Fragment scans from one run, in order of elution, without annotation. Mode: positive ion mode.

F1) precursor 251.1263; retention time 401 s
mz,intensity
251.125,100
205.122,11
191.106,6
233.117,5
163.111,4
177.091,4
187.111,3
219.101,3
233.152,3
209.116,2
191.142,2
123.080,2
159.117,2
205.158,2

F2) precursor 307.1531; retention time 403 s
mz,intensity
307.151,100
193.083,47
123.041,11
207.099,5
289.180,3
247.131,3
289.145,3
165.052,3
137.057,2
261.147,2
271.169,2
229.122,2
249.147,2
261.184,2

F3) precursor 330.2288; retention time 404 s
mz,intensity
312.165,100
270.117,70

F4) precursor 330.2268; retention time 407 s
mz,intensity
284.170,100
294.139,94
312.161,92
270.118,83
284.132,82
312.199,74
127.074,66
167.105,64
298.148,62
302.179,60

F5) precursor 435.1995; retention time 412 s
mz,intensity
435.195,100
347.219,11
375.179,9
417.186,9
373.234,8
347.181,8
339.157,7
371.181,6
321.129,6
403.176,6
235.094,6
357.170,6
389.195,6
123.080,6

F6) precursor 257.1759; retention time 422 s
mz,intensity
215.106,100
211.147,99
239.142,95
229.121,86
197.132,85
229.157,77
215.142,75
211.111,68
197.095,66
239.105,63
147.020,43
201.126,43
175.112,42
201.090,42

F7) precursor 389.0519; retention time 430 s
mz,intensity
389.052,100
371.186,1
199.093,1
345.168,1
329.175,1
343.190,1

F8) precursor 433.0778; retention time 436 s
mz,intensity
433.077,100
243.119,2
415.212,1
345.204,1
373.163,1
373.202,1
371.220,1

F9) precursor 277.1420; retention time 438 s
mz,intensity
123.041,100
277.140,41
165.051,29
163.072,15
259.168,5
121.062,5
177.088,4
137.095,4
120.054,4
231.137,3
259.131,2
217.121,2
217.158,2
241.157,2

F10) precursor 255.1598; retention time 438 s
mz,intensity
237.184,100
213.127,67
227.143,65
177.127,63
209.132,62
227.105,58
205.122,58
165.090,54
109.101,53
85.028,53
219.137,49
137.096,47
195.137,47
195.116,46

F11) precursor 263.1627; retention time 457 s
mz,intensity
263.161,100
245.153,2
203.142,1
137.095,1
245.189,1
221.152,1
203.106,1
217.158,1
121.100,1
227.142,1
123.080,1
205.122,1
217.121,1
189.127,1

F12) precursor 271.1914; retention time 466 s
mz,intensity
225.164,100
229.122,100
211.111,95
225.127,94
207.138,93
243.137,89
253.158,89
211.148,85
253.121,78
229.158,76
161.132,69
243.173,62
159.116,59
197.131,58

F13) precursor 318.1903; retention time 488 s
mz,intensity
300.199,100

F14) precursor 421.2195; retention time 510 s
mz,intensity
333.239,100
421.219,91
403.245,39
193.079,30
359.254,30
307.151,29
315.229,18
123.038,16
237.109,13
207.099,12
334.242,11
385.237,11
333.203,11
341.244,10

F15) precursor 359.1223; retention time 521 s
mz,intensity
359.123,100
251.124,12
341.247,9
341.210,8
109.101,8
95.085,7
299.162,7
137.096,7
129.054,6
107.085,6
341.173,6
121.101,6
287.101,6
123.116,6

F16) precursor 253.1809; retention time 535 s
mz,intensity
197.117,100
141.054,21
253.178,12
179.106,6
198.120,2

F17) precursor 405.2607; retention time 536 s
mz,intensity
405.262,100
387.252,2
193.083,2
109.101,2
317.246,1
343.262,1
123.080,1
317.209,1
345.206,1
123.116,1
373.199,1
121.100,1
137.096,1
149.132,1

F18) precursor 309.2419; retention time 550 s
mz,intensity
277.215,100
309.243,87
109.101,49
123.116,35
291.232,34
165.127,33
95.085,29
163.148,27
151.148,27
121.101,26
149.132,24
123.080,21
135.116,19
125.096,19

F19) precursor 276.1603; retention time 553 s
mz,intensity
276.159,100
258.191,1
202.121,1
261.126,1

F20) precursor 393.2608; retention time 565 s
mz,intensity
393.261,100
333.240,2
375.289,2
109.101,2
319.223,2
375.250,1
123.080,1
123.116,1
137.096,1
95.085,1
347.294,1
193.083,1
121.101,1
319.261,1

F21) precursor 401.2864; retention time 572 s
mz,intensity
109.101,100
95.085,75
123.116,69
121.101,67
123.080,62
135.116,61
147.116,60
149.132,60
137.096,54
107.085,52
149.095,50
383.294,50
345.124,46
357.246,44

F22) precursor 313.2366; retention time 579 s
mz,intensity
263.200,100
313.239,90
245.189,53
135.116,52
109.101,33
235.205,26
95.085,25
137.096,25
155.106,21
111.116,20
123.116,20
151.111,19
121.101,18
299.221,16

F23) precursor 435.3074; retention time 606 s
mz,intensity
435.310,100
125.020,2
361.273,2
109.101,1
391.281,1
347.255,1
417.296,1
123.080,1
123.116,1
95.085,1
375.251,1
373.309,1
375.290,1
121.101,1

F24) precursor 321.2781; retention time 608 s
mz,intensity
321.280,100
109.101,35
137.096,27
123.116,24
149.132,19
95.085,18
303.233,16
121.101,16
139.111,15
135.116,14
163.148,13
303.269,13
151.111,12
179.142,12

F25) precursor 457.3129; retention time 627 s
mz,intensity
109.101,100
123.116,47
123.080,46
121.101,40
149.132,39
95.085,39
419.279,39
135.116,37
421.295,36
133.101,36
107.085,34
163.147,34
219.099,34
111.080,33

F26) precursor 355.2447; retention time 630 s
mz,intensity
355.245,100
355.281,19

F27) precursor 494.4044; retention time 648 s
mz,intensity
87.044,100

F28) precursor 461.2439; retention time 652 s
mz,intensity
387.171,100
331.109,29
255.077,15
405.181,5
443.236,5
123.116,4
123.080,4
335.254,3
328.851,3
121.100,3
421.887,3
275.052,3
173.077,3
96.880,3

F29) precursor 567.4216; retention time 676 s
mz,intensity
567.422,100
327.250,3

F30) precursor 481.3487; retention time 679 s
mz,intensity
481.347,100
381.260,1
325.234,1
205.099,1

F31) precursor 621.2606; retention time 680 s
mz,intensity
493.348,100
327.249,81
369.260,15
355.243,12
255.194,11
325.234,8
283.222,8
371.275,6
561.411,6
299.220,6
349.231,6
364.249,5
323.218,5
381.261,5

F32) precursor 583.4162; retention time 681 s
mz,intensity
583.415,100
327.249,1
283.223,1
483.328,1
547.399,1
407.312,1
369.262,1

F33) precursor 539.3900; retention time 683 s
mz,intensity
539.389,100
325.234,1
439.301,1
327.249,1
283.224,1

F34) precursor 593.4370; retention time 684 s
mz,intensity
593.441,100
283.224,16
505.422,13
531.437,7
333.203,6
325.234,5
575.425,4
327.251,3
310.310,3
123.041,2
533.376,2
321.203,2
335.219,2
377.232,1

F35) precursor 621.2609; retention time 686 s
mz,intensity
493.348,100
327.249,15
494.351,12
506.356,6
355.244,6
491.333,5
283.223,4
376.318,4
427.269,3
559.473,3
371.279,2
369.263,2

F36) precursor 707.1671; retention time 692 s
mz,intensity
707.166,100
327.249,40
283.224,14
371.276,14
325.236,13
369.262,11
447.273,11
643.143,6
74.946,5
256.191,5
112.989,5
250.737,5
175.064,5
70.081,4

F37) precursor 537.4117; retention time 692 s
mz,intensity
537.415,100
282.278,44
299.305,13
281.294,10
325.233,3
283.224,2
225.110,2
321.204,1
453.314,1
297.202,1
281.138,1
123.041,1
327.250,1
281.171,1

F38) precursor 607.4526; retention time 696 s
mz,intensity
607.457,100
519.436,34
545.452,17
589.442,11
283.224,9
520.440,6
347.182,5
349.235,5
327.249,4
325.235,4
335.218,3
493.347,3
546.456,3
525.372,3

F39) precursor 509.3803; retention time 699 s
mz,intensity
509.379,100
409.289,1

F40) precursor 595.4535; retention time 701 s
mz,intensity
595.455,100
369.260,18
283.225,6
325.234,5
327.249,3
383.275,3
311.219,2
355.246,2
533.453,2
320.303,1
283.188,1
297.203,1
453.320,1
335.221,1

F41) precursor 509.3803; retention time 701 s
mz,intensity
509.379,100
409.291,1

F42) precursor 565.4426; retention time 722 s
mz,intensity
565.444,100
325.234,30
310.309,17
282.278,15
327.336,5
299.305,5
263.197,5
339.248,5
249.182,5
309.326,4
281.294,4
367.244,3
283.224,2
305.208,2

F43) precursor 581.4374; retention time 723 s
mz,intensity
581.435,100
283.224,5
325.233,4
381.257,1
327.247,1
545.424,1
323.220,1
369.263,1
453.318,1
281.210,1
311.220,1
363.289,1

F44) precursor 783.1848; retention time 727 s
mz,intensity
783.183,100
371.279,12
327.251,10
369.262,10
413.290,8
325.234,7
115.964,3
774.540,3
283.225,3
533.329,3
241.901,3
393.829,3
61.885,3
362.663,3

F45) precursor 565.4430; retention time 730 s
mz,intensity
325.234,100
565.446,100
282.278,78
310.309,74
327.336,24
381.260,22
299.305,22
281.294,17
309.325,16
283.223,8
307.223,7
305.206,6
281.207,4
221.149,4

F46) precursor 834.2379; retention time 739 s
mz,intensity
299.060,100
239.094,84
355.068,83
357.067,63
167.055,50
359.026,46
301.058,43
356.069,39
300.061,35
225.041,26
91.057,24
361.024,24
360.028,22
241.090,21

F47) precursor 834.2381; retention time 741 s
mz,intensity
299.061,100
239.094,87
355.069,79
167.055,65
357.067,55
359.027,46
356.069,45
301.058,44
300.061,43
225.042,32
91.057,30
241.090,27
361.026,25
240.095,25

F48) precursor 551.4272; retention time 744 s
mz,intensity
551.426,100
281.207,2
282.279,1
296.295,1
337.235,1
251.162,1
283.225,1
395.274,1

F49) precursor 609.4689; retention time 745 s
mz,intensity
609.469,100
325.234,16
327.250,11
381.261,6
283.223,3
281.210,2
369.264,2
311.221,1
383.279,1
339.251,1
305.209,1
351.251,1
165.997,1
69.896,1

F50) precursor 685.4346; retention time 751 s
mz,intensity
685.434,100
670.410,1

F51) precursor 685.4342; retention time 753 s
mz,intensity
685.434,100
670.408,1

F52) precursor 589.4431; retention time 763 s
mz,intensity
369.260,100
589.440,43
371.276,3

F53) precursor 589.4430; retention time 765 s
mz,intensity
369.260,100
589.440,43
371.276,4

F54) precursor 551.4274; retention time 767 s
mz,intensity
551.423,100
293.208,8
279.192,7
283.223,6
281.209,3
296.258,3
323.217,2
335.219,2
251.159,2
439.203,2
282.277,2
313.284,2
495.266,1
369.258,1

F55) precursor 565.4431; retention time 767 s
mz,intensity
565.442,100
310.309,22
282.278,22
299.305,7
327.336,6
281.294,6
309.325,5
325.234,3
281.208,1
279.192,1
349.234,1
277.213,1
409.293,1
265.176,1

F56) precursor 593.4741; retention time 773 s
mz,intensity
593.478,100
325.233,67
335.255,32
310.309,17
321.238,12
283.224,10
367.244,10
377.263,9
281.207,8
323.219,8
327.338,7
309.327,5
333.240,4
365.267,4

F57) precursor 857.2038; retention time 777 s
mz,intensity
857.202,100
855.211,3
502.955,1
414.254,1
197.831,1
670.057,1
147.999,1
119.881,1
442.365,1
134.921,1
313.733,1
100.131,1
106.977,1
236.206,1

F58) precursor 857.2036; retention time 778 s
mz,intensity
857.202,100
435.910,3
484.898,3
576.041,2
420.310,2
752.828,2
514.821,2
181.224,2
283.030,2
842.194,2
757.421,2
692.669,2
211.099,2
97.967,2

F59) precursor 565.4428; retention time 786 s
mz,intensity
565.440,100
282.278,33
310.309,31
327.336,10
299.304,9
307.223,8
281.294,7
309.326,7
293.208,4
349.232,2
281.208,2
323.221,2
325.235,1
491.409,1

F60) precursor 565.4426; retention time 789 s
mz,intensity
565.438,100
310.309,67
282.278,65
327.336,22
299.304,20
281.295,16
309.325,14
307.224,11
293.209,7
281.208,3
409.291,2
435.660,2
323.221,2
476.221,2

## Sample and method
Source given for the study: environmental samples
Acquired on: Q Exactive
Material: deep seawater dissolved organic matter
Setting: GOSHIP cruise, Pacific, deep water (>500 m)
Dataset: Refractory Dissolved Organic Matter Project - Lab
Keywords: dissolved organic matter
